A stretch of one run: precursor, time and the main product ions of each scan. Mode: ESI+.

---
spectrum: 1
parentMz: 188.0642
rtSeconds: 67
moz: [142.060, 143.995, 146.058, 154.074, 157.075, 170.063, 170.960, 177.983]
height: [30, 98, 100, 88, 41, 74, 80, 67]

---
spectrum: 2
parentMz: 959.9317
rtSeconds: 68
moz: [454.766, 557.961, 657.939, 678.701, 682.813, 722.792, 752.849, 787.184, 789.985, 826.952, 837.824, 871.705, 879.077, 958.007]
height: [51, 26, 35, 39, 77, 23, 39, 69, 36, 30, 54, 56, 65, 100]

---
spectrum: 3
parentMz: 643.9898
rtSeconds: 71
moz: [296.347, 341.851, 342.845, 371.131, 422.900, 429.836, 458.983, 460.813, 536.719, 559.012, 560.816, 584.757, 589.122, 640.383]
height: [67, 65, 31, 50, 57, 100, 62, 55, 53, 32, 28, 41, 54, 37]

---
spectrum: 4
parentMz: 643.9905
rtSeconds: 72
moz: [335.044, 375.822, 383.418, 410.453, 450.791, 450.866, 484.159, 485.747, 505.780, 517.005, 536.986, 562.756, 573.950, 578.926]
height: [22, 81, 48, 22, 41, 22, 40, 60, 100, 69, 59, 39, 87, 91]

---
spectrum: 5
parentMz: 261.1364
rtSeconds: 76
moz: [132.104, 185.131, 198.118, 202.050, 204.939, 223.050, 244.126]
height: [100, 72, 76, 100, 67, 65, 86]

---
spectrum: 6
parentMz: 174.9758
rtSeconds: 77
moz: [106.994, 116.973, 138.962, 139.959, 156.969, 157.972, 158.004, 158.076]
height: [61, 62, 39, 64, 100, 85, 75, 82]

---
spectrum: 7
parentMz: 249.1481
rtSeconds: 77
moz: [136.073, 136.100, 136.170, 137.073, 154.079, 156.051, 188.968, 191.770, 202.040, 226.050, 229.991]
height: [100, 9, 4, 9, 10, 4, 7, 2, 9, 13, 7]

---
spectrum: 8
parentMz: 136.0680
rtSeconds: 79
moz: [100.946, 105.035, 118.944, 136.072]
height: [2, 5, 5, 100]

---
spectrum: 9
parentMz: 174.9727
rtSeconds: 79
moz: [100.075, 154.085, 156.959, 159.097, 174.971]
height: [24, 27, 22, 16, 100]

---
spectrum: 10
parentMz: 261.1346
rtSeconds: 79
moz: [130.996, 132.100, 157.927, 159.096, 165.899, 178.975, 216.052, 217.046, 240.047, 245.081]
height: [42, 100, 47, 47, 62, 28, 41, 39, 35, 42]

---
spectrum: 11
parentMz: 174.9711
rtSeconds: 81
moz: [92.947, 114.091, 115.093, 140.957, 155.102, 156.960, 157.006, 158.007]
height: [51, 100, 63, 45, 52, 42, 60, 41]

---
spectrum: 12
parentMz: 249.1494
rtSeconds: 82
moz: [136.072, 136.123, 137.077, 154.082, 154.169, 214.909, 230.945]
height: [100, 3, 11, 25, 2, 5, 7]

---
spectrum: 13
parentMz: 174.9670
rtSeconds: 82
moz: [114.092, 115.035, 125.002, 138.966, 139.954]
height: [49, 49, 100, 60, 50]

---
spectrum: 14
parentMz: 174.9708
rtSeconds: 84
moz: [119.070, 124.941, 138.963, 157.962, 158.002]
height: [6, 7, 19, 33, 100]

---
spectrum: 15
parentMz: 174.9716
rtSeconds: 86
moz: [114.095, 116.990, 125.002, 128.107, 136.070, 156.972, 158.005]
height: [21, 44, 47, 37, 23, 6, 100]

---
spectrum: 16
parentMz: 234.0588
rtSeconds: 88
moz: [151.044, 161.138, 198.043, 215.088, 216.056, 216.956]
height: [16, 16, 49, 59, 100, 63]

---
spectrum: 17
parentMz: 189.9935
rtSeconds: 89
moz: [114.948, 120.976, 143.992, 162.004, 162.020, 172.955, 173.115]
height: [20, 89, 91, 100, 71, 38, 99]

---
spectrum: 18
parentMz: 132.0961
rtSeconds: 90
moz: [86.096, 113.965, 114.097]
height: [100, 22, 48]

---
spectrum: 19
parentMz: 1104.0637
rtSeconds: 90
moz: [181.081, 183.100, 184.096, 184.125, 380.151, 547.010, 547.522, 560.356, 734.335, 812.886, 1012.616, 1070.576]
height: [7, 100, 15, 8, 2, 8, 7, 4, 10, 6, 6, 4]

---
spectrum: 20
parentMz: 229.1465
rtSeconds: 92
moz: [86.094, 116.073, 169.046, 183.107, 184.128, 203.107]
height: [50, 100, 66, 81, 82, 89]

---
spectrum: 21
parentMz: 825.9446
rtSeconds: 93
moz: [245.885, 337.900, 359.906, 449.926, 565.953, 566.763, 581.949, 584.957, 595.738, 604.666, 615.221, 747.019, 756.137, 822.015]
height: [62, 61, 45, 78, 57, 50, 100, 67, 67, 49, 59, 80, 52, 46]

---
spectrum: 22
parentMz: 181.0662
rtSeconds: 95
moz: [122.876, 124.052, 129.978, 141.957, 158.203, 159.964, 163.003, 165.014]
height: [14, 47, 94, 51, 33, 100, 55, 45]

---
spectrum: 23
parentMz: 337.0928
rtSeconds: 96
moz: [229.117, 237.057, 278.095, 290.181, 310.903, 310.938, 320.887, 321.107, 329.378, 335.164]
height: [54, 65, 49, 57, 38, 49, 54, 100, 22, 57]

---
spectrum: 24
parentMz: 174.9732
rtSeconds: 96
moz: [106.991, 116.123, 124.999, 126.023, 148.050, 152.064, 156.965, 157.966, 158.966, 169.957]
height: [64, 55, 62, 20, 77, 16, 100, 63, 27, 31]

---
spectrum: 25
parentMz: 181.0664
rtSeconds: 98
moz: [97.966, 124.050, 131.973, 135.051, 145.926, 157.957, 159.965, 160.134]
height: [74, 89, 62, 95, 100, 95, 79, 23]

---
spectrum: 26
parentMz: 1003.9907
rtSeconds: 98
moz: [86.093, 413.136, 523.056, 545.961, 731.950, 751.952, 794.121, 819.628, 856.628, 870.396, 943.992, 944.409, 945.002, 946.023]
height: [9, 8, 13, 8, 6, 7, 9, 7, 10, 10, 100, 5, 14, 5]

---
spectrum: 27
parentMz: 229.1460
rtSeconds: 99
moz: [116.070, 136.073, 152.071, 167.069, 212.125]
height: [100, 55, 68, 40, 23]

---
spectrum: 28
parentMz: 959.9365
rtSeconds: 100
moz: [157.081, 337.104, 474.879, 539.198, 622.040, 706.759, 760.236, 773.829, 774.810, 825.969, 843.970, 871.698, 924.951, 957.995]
height: [79, 86, 82, 75, 56, 77, 78, 49, 46, 80, 56, 100, 52, 92]

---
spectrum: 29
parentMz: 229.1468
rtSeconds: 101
moz: [74.973, 114.031, 116.068, 137.095, 164.990, 167.071, 168.070, 181.050, 206.964, 210.977]
height: [35, 9, 100, 33, 29, 28, 37, 33, 27, 22]

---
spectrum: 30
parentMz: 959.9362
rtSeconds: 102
moz: [136.071, 523.972, 545.959, 548.954, 671.794, 674.244, 757.741, 762.763, 781.724, 808.673, 825.978, 849.764, 885.578, 958.006]
height: [31, 78, 37, 66, 53, 100, 91, 53, 57, 52, 52, 68, 67, 40]

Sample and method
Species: Homo sapiens
MS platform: maXis
Sample: clinical group: healthy; material: facial skin swab; method: C18 reverse phase, ESI positive, maXis; extract: ethanol-water 1:1
Title: Shiseido skin samples
MassIVE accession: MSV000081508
